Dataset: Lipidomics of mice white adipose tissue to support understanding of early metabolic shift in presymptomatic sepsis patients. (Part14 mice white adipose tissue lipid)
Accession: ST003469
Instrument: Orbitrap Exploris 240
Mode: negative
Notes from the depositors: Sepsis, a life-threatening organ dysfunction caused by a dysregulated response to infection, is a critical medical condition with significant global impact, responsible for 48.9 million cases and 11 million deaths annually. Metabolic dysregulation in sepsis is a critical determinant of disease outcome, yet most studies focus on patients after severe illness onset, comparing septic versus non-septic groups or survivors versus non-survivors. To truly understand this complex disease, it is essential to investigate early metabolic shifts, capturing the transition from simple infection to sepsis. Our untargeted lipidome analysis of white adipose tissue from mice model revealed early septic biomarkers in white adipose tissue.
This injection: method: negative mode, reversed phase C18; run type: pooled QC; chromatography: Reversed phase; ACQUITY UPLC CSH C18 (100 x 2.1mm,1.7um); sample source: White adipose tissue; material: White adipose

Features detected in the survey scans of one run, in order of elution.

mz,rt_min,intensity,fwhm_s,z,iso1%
547.092,2.65,1.1e6,6,1,36
566.017,2.65,7.3e5,5,1,35
555.988,2.65,4.2e5,6,1,42
680.057,2.67,1.6e6,5,-,-
682.057,2.67,5.5e5,5,-,-
491.090,2.68,5.7e5,4,1,41
371.066,2.68,3.4e5,5,-,-
734.095,2.69,7.6e5,4,1,63
707.076,2.69,6.6e5,4,1,54
717.104,2.69,4.3e5,5,1,62
816.021,2.69,3.8e5,4,1,63
785.093,2.70,2.5e6,4,1,63
805.993,2.70,1.3e6,5,1,58
787.068,2.70,9.5e5,4,1,64
795.964,2.70,8.9e5,5,1,63
833.073,2.70,6.7e5,4,1,71
843.967,2.70,4.7e5,5,1,55
841.969,2.70,3.7e5,5,1,72
465.304,2.72,1.0e6,5,1,30
438.139,2.77,5.8e5,4,1,21
716.033,2.78,4.4e5,4,1,51
757.073,2.79,5.1e5,3,1,57
595.101,2.79,4.4e5,4,1,53
641.107,2.79,4.4e5,5,1,58
765.972,2.79,4.1e5,4,1,54
697.107,2.79,3.7e5,5,1,53
547.092,2.80,6.7e5,4,1,37
566.017,2.80,4.0e5,5,1,44
784.068,2.80,3.3e5,7,1,49
680.057,2.82,3.2e6,5,1,54
660.000,2.82,2.7e6,5,1,53
663.995,2.82,9.5e5,5,1,41
668.033,2.82,4.0e5,5,1,42
210.950,2.84,5.3e5,25,-,-
219.845,2.86,5.9e5,24,-,-
256.955,2.86,4.7e5,25,-,-
221.842,2.86,3.8e5,24,-,-
729.995,2.87,5.7e5,3,1,63
207.837,2.87,3.9e5,26,-,-
738.014,2.90,2.5e6,10,-,-
769.996,2.90,7.0e5,8,1,53
740.016,2.90,6.8e5,12,-,-
796.027,2.90,5.6e5,11,-,-
742.052,2.90,4.6e5,2,-,-
772.993,2.90,4.4e5,8,-,-
758.073,2.90,3.7e5,3,-,-
794.030,2.91,6.0e5,10,-,-
732.023,2.92,6.2e5,8,-,-
822.063,2.92,4.3e5,10,-,-
635.150,2.93,2.5e6,6,1,60
699.049,2.93,6.3e5,7,-,-
448.063,2.93,5.6e5,2,-,-
757.027,2.93,4.3e5,8,-,-
359.083,2.94,1.7e6,5,-,-
649.126,2.94,1.7e6,10,1,41
709.078,2.94,1.2e6,7,1,61
357.085,2.94,5.6e5,5,-,-
634.154,2.94,5.2e5,5,-,-
691.134,2.94,4.7e5,6,-,-
730.118,2.94,4.7e5,10,-,-
391.091,2.94,4.6e5,6,-,-
1289.277,2.95,3.7e6,6,1,116
203.087,2.95,2.7e6,6,-,-
317.071,2.95,2.6e6,5,-,-
433.103,2.95,1.9e6,5,1,37
731.066,2.95,1.9e6,4,1,63
680.158,2.95,1.7e6,5,-,-
285.065,2.95,1.1e6,4,-,-
203.074,2.95,1.0e6,5,-,-
775.105,2.95,6.3e5,8,-,-
803.105,2.95,5.9e5,4,-,-
795.030,2.95,5.6e5,10,-,-
1270.228,2.95,5.2e5,7,1,81
822.116,2.95,4.9e5,5,-,-
227.494,2.95,4.8e5,6,-,-
759.022,2.95,4.6e5,8,-,-
755.041,2.95,3.7e5,6,-,-
316.058,2.95,3.7e5,5,-,-
225.025,2.96,3.3e6,5,-,-
1308.203,2.96,3.0e6,8,1,129
522.083,2.96,1.1e6,4,1,49
315.057,2.96,1.0e6,5,-,-
201.071,2.96,7.9e5,4,-,-
689.138,2.96,5.6e5,8,-,-
739.082,2.96,5.2e5,7,-,-
767.153,2.96,4.6e5,8,-,-
740.080,2.96,4.4e5,7,-,-
339.075,2.96,4.4e5,6,-,-
690.140,2.96,4.3e5,6,-,-
774.989,2.96,3.4e5,8,-,-
581.140,2.97,2.0e6,5,1,50
521.083,2.97,1.5e6,10,-,-
804.058,2.97,5.5e5,9,-,-
738.081,2.99,5.7e5,7,-,-
655.068,3.00,2.7e6,7,1,62
771.992,3.00,8.4e5,8,-,-
701.074,3.00,5.9e5,5,-,-
773.990,3.00,4.1e5,3,-,-
728.121,3.01,3.4e6,10,1,43
739.013,3.01,1.2e6,10,-,-
702.075,3.01,4.6e5,5,-,-
742.052,3.01,4.2e5,3,-,-
703.072,3.01,3.5e5,5,-,-
711.074,3.02,5.4e5,8,-,-
518.142,3.03,8.1e5,3,1,23
781.094,3.03,4.2e5,5,-,-
729.994,3.03,3.7e5,3,-,-
752.081,3.03,3.5e5,5,-,-
859.111,3.03,3.4e5,3,-,-
954.281,3.04,1.3e6,5,1,77
964.310,3.04,1.1e6,3,1,66
935.357,3.04,9.4e5,5,1,70
633.076,3.04,8.1e5,5,1,53
486.159,3.04,5.6e5,3,-,-
505.051,3.05,3.5e6,5,1,47
492.194,3.05,3.0e6,3,1,26
791.123,3.05,2.2e6,4,1,69
502.223,3.05,1.6e6,3,1,21
473.270,3.05,1.2e6,3,-,-
445.275,3.05,5.2e5,3,-,-
393.278,3.05,3.4e5,3,-,-
1174.545,3.05,3.3e5,5,1,85
206.973,3.06,2.5e6,5,1,4
325.184,3.06,1.5e6,5,-,-
421.226,3.06,9.3e5,5,1,19
297.153,3.06,6.2e5,5,-,-
1145.591,3.06,5.5e5,4,1,108
219.892,3.06,5.1e5,5,-,-
219.845,3.06,5.0e5,5,-,-
431.032,3.07,1.8e6,5,1,42
426.103,3.07,1.7e6,4,1,24
311.169,3.07,1.5e6,5,-,-
355.158,3.07,1.3e6,3,-,-
420.068,3.07,1.1e6,4,1,25
440.155,3.07,9.0e5,3,1,19
594.395,3.07,7.9e5,3,1,49
374.132,3.07,7.1e5,3,1,21
221.889,3.07,6.4e5,4,-,-
255.233,3.07,6.3e5,4,-,-
436.132,3.07,5.9e5,4,1,19
215.868,3.07,5.6e5,4,-,-
446.160,3.07,5.6e5,3,-,-
476.085,3.07,5.6e5,4,-,-
282.995,3.07,5.5e5,5,-,-
239.949,3.07,4.7e5,3,-,-
867.120,3.07,4.6e5,3,1,72
417.207,3.07,4.4e5,4,-,-
265.148,3.07,4.4e5,4,-,-
467.189,3.07,4.2e5,4,-,-
610.390,3.07,3.9e5,3,1,48
636.337,3.07,3.7e5,3,-,-
225.897,3.07,3.7e5,4,-,-
229.920,3.07,3.6e5,5,-,-
478.082,3.07,3.6e5,3,-,-
656.395,3.07,3.4e5,3,-,-
231.918,3.07,3.4e5,4,-,-
443.069,3.08,3.5e5,4,-,-
523.060,3.09,7.0e5,8,1,43
659.026,3.09,6.2e5,3,1,55
225.008,3.11,4.9e5,12,-,-
448.064,3.11,4.1e5,11,-,-
744.047,3.13,3.6e6,3,1,62
631.078,3.13,1.1e6,9,1,53
709.095,3.13,7.7e5,4,1,56
571.111,3.13,7.1e5,3,-,-
859.112,3.13,6.8e5,3,-,-
729.995,3.13,5.8e5,3,1,57
781.094,3.13,5.1e5,3,1,63
573.109,3.13,5.0e5,3,1,42
651.101,3.13,4.9e5,3,-,-
670.029,3.13,4.9e5,2,-,-
711.070,3.13,4.4e5,3,1,65
880.011,3.13,4.3e5,3,-,-
1273.227,3.13,3.8e5,3,1,79
861.105,3.13,3.6e5,3,-,-
520.139,3.14,1.8e6,3,-,-
701.073,3.14,8.1e5,4,1,47
783.093,3.14,6.2e5,3,-,-
522.137,3.14,6.1e5,4,-,-
519.146,3.14,5.3e5,2,-,-
369.050,3.15,3.9e5,10,-,-
447.063,3.16,9.5e5,12,-,-
700.168,3.16,3.7e5,5,-,-
372.901,3.16,3.3e5,14,-,-
473.270,3.17,3.1e6,5,1,22
821.115,3.17,1.1e6,5,-,-
822.116,3.17,1.1e6,4,1,84
570.211,3.17,7.5e5,5,1,23
803.105,3.17,7.0e5,4,-,-
249.978,3.17,6.6e5,6,-,-
1470.180,3.17,6.6e5,3,1,64
804.106,3.17,5.8e5,5,1,77
445.275,3.17,5.7e5,5,-,-
632.181,3.17,5.5e5,5,1,42
772.453,3.17,5.4e5,3,-,-
310.931,3.17,5.4e5,5,-,-
523.252,3.17,4.1e5,4,-,-
790.585,3.17,3.8e5,3,-,-
807.575,3.17,3.6e5,4,-,-
839.487,3.17,3.5e5,3,-,-
941.049,3.17,3.3e5,3,1,89
339.199,3.18,2.7e6,4,1,20
393.277,3.18,2.6e6,4,1,22
281.249,3.18,2.5e6,5,1,19
421.226,3.18,2.4e6,4,1,23
297.153,3.18,2.2e6,4,1,22
502.223,3.18,2.1e6,4,1,32
791.582,3.18,1.8e6,4,1,44
304.914,3.18,1.7e6,20,-,-
265.148,3.18,1.1e6,4,1,16
625.166,3.18,1.1e6,4,1,44
277.184,3.18,1.0e6,4,1,19
843.489,3.18,7.8e5,3,1,43
242.943,3.18,7.2e5,14,-,-
293.179,3.18,6.4e5,5,-,-
457.226,3.18,6.3e5,4,-,-
235.926,3.18,6.1e5,15,-,-
305.215,3.18,5.9e5,4,-,-
309.174,3.18,5.6e5,4,-,-
472.176,3.18,5.5e5,5,-,-
841.489,3.18,5.4e5,3,1,84
840.488,3.18,5.3e5,3,-,-
288.936,3.18,5.2e5,10,-,-
440.888,3.18,5.2e5,13,-,-
403.306,3.18,5.0e5,4,-,-
709.520,3.18,4.2e5,4,1,51
738.473,3.18,4.0e5,3,1,47
837.490,3.18,3.9e5,3,-,-
353.200,3.18,3.9e5,4,-,-
653.089,3.18,3.8e5,7,-,-
609.152,3.18,3.6e5,5,-,-
581.048,3.19,8.8e5,5,1,54
381.174,3.19,8.7e5,5,1,29
291.200,3.19,7.3e5,4,-,-
300.026,3.19,6.0e5,6,-,-
417.071,3.19,4.9e5,4,-,-
295.031,3.19,3.9e5,3,-,-
1260.571,3.19,3.6e5,2,-,-
248.900,3.19,3.5e5,6,-,-
343.052,3.19,3.4e5,4,-,-
299.026,3.20,3.0e6,7,-,-
371.066,3.20,2.9e6,7,1,34
808.572,3.20,1.3e6,5,1,41
707.076,3.20,4.9e5,7,1,64
443.223,3.20,3.4e5,6,-,-
489.111,3.20,3.3e5,5,1,51
492.195,3.21,1.4e6,6,1,32
519.104,3.21,1.3e6,4,1,47
442.090,3.21,1.2e6,4,1,30
777.071,3.21,9.6e5,3,1,78
881.082,3.21,6.8e5,4,1,73
486.160,3.21,5.2e5,3,-,-
452.119,3.21,4.4e5,3,-,-
816.022,3.21,3.4e5,5,1,70
518.143,3.22,1.6e6,4,-,-
669.120,3.22,1.2e6,5,-,-
631.078,3.22,8.2e5,3,-,-
357.013,3.22,8.1e5,8,1,27
632.080,3.22,5.8e5,3,-,-
579.070,3.22,4.7e5,7,-,-
633.075,3.22,4.4e5,5,-,-
301.023,3.22,3.7e5,6,-,-
785.092,3.24,9.5e5,3,-,-
670.119,3.25,1.0e6,5,-,-
593.122,3.26,3.6e6,4,1,54
589.070,3.26,1.7e6,4,1,43
463.095,3.27,3.7e6,5,1,44
735.995,3.27,3.1e6,3,1,61
1202.186,3.27,1.9e6,3,1,52
1200.189,3.27,1.7e6,3,1,94
739.992,3.27,1.3e6,3,1,44
1279.182,3.27,9.4e5,3,-,-
655.101,3.27,7.2e5,5,-,-
201.071,3.27,6.9e5,5,-,-
227.495,3.27,6.9e5,5,-,-
539.093,3.27,6.1e5,3,-,-
1124.189,3.28,3.0e6,3,1,79
203.087,3.28,2.9e6,5,-,-
600.129,3.28,5.6e5,7,-,-
419.050,3.28,4.8e5,5,-,-
678.062,3.28,4.6e5,5,-,-
203.074,3.29,9.0e5,5,-,-
625.030,3.29,7.8e5,4,-,-
730.039,3.29,6.6e5,5,-,-
663.995,3.30,2.1e6,5,1,34
848.058,3.30,1.3e6,4,1,58
607.137,3.30,1.1e6,5,1,40
668.033,3.30,7.8e5,4,-,-
595.100,3.31,3.0e6,4,1,54
598.130,3.31,1.4e6,5,1,60
224.027,3.31,1.4e6,5,-,-
1198.205,3.31,6.8e5,5,1,93
299.044,3.31,6.4e5,5,-,-
240.059,3.31,4.9e5,3,-,-
745.118,3.32,3.2e6,5,1,72
734.018,3.32,2.1e6,7,1,70
649.129,3.32,1.4e6,4,-,-
655.068,3.32,1.4e6,5,1,67
738.015,3.32,1.1e6,4,-,-
645.131,3.32,1.0e6,4,1,56
748.045,3.32,8.0e5,5,1,46
756.075,3.32,7.5e5,4,-,-
829.133,3.32,6.2e5,3,1,65
880.011,3.32,4.2e5,3,1,79
625.166,3.32,3.7e5,3,-,-
871.980,3.32,3.4e5,2,-,-
744.047,3.33,3.1e6,7,1,63
755.077,3.33,8.9e5,6,-,-
935.108,3.34,1.5e6,4,1,79
803.105,3.36,2.7e6,4,1,64
956.010,3.36,9.1e5,4,1,73
523.061,3.36,7.0e5,3,-,-
857.092,3.36,6.5e5,3,1,83
945.981,3.36,6.3e5,5,1,78
777.072,3.36,6.1e5,4,1,75
860.090,3.36,5.9e5,5,1,79
966.039,3.36,5.8e5,3,1,65
669.119,3.36,5.2e5,4,-,-
867.121,3.36,5.1e5,4,1,71
886.111,3.36,4.2e5,3,1,55
938.090,3.37,5.7e5,6,1,93
697.109,3.37,5.7e5,3,1,53
757.073,3.37,5.5e5,5,1,52
833.939,3.37,5.1e5,4,1,45
884.113,3.37,4.5e5,4,-,-
885.114,3.37,4.5e5,3,-,-
1309.186,3.37,4.3e5,3,1,84
599.058,3.37,3.8e5,2,-,-
795.964,3.38,2.4e6,4,1,69
707.076,3.38,2.3e6,3,1,59
787.068,3.38,2.2e6,4,1,72
805.992,3.38,2.2e6,4,1,71
799.959,3.38,1.1e6,4,1,54
734.097,3.38,9.5e5,3,1,71
1397.118,3.38,8.9e5,3,1,84
833.073,3.38,7.5e5,3,1,60
816.020,3.38,6.9e5,4,1,71
1326.195,3.38,6.7e5,3,1,115
1396.118,3.38,6.4e5,3,-,-
843.967,3.38,5.7e5,3,-,-
711.070,3.38,5.7e5,4,1,41
1325.194,3.38,5.0e5,3,-,-
1434.094,3.38,4.4e5,3,1,87
841.969,3.38,4.4e5,4,1,69
1336.159,3.40,5.0e5,5,1,128
773.971,3.41,3.7e5,4,-,-
805.175,3.42,5.5e5,3,1,62
681.056,3.42,4.9e5,3,-,-
1313.163,3.42,4.6e5,6,1,86
621.111,3.43,2.5e6,3,1,50
640.036,3.43,1.5e6,3,1,53
630.007,3.43,1.0e6,3,1,45
650.065,3.43,7.2e5,3,-,-
634.003,3.43,3.9e5,3,-,-
754.075,3.44,1.6e6,3,1,74
298.047,3.45,7.2e5,4,-,-
519.103,3.45,5.5e5,6,-,-
225.008,3.45,4.4e5,5,-,-
297.047,3.47,3.7e6,4,-,-
373.045,3.47,1.6e6,3,-,-
740.993,3.47,1.3e6,9,1,67
1274.199,3.47,1.1e6,5,1,105
683.135,3.47,6.1e5,5,-,-
796.008,3.47,5.3e5,5,-,-
447.063,3.47,4.6e5,5,-,-
763.074,3.47,4.2e5,4,-,-
1312.168,3.47,4.2e5,8,-,-
760.049,3.47,4.1e5,6,-,-
752.021,3.47,3.5e5,8,-,-
1115.211,3.48,2.8e6,3,1,103
203.087,3.48,2.2e6,5,-,-
449.043,3.48,1.8e6,5,1,45
807.154,3.48,1.4e6,3,1,76
1025.162,3.48,1.1e6,3,1,73
539.093,3.48,9.3e5,4,-,-
761.148,3.48,9.0e5,3,1,69
701.029,3.48,8.6e5,4,1,40
581.049,3.48,8.2e5,4,-,-
203.074,3.48,8.0e5,5,-,-
651.040,3.48,8.0e5,3,-,-
491.090,3.48,7.7e5,3,-,-
657.063,3.48,5.8e5,6,-,-
201.071,3.48,5.5e5,3,-,-
1231.259,3.48,4.9e5,3,1,71
824.041,3.48,4.2e5,5,-,-
227.491,3.48,3.7e5,5,-,-
1260.155,3.48,3.6e5,4,-,-
769.032,3.48,3.5e5,7,-,-
599.060,3.48,3.3e5,9,-,-
1223.272,3.49,3.2e6,4,1,104
1205.261,3.49,2.5e6,3,1,100
641.103,3.49,2.2e6,5,1,52
596.098,3.49,1.5e6,4,-,-
597.098,3.49,9.9e5,4,1,37
759.003,3.49,8.0e5,6,1,68
1248.231,3.49,7.5e5,4,1,78
655.068,3.49,6.2e5,5,-,-
696.149,3.49,6.1e5,5,1,54
495.049,3.49,5.5e5,4,-,-
1247.228,3.49,5.0e5,4,-,-
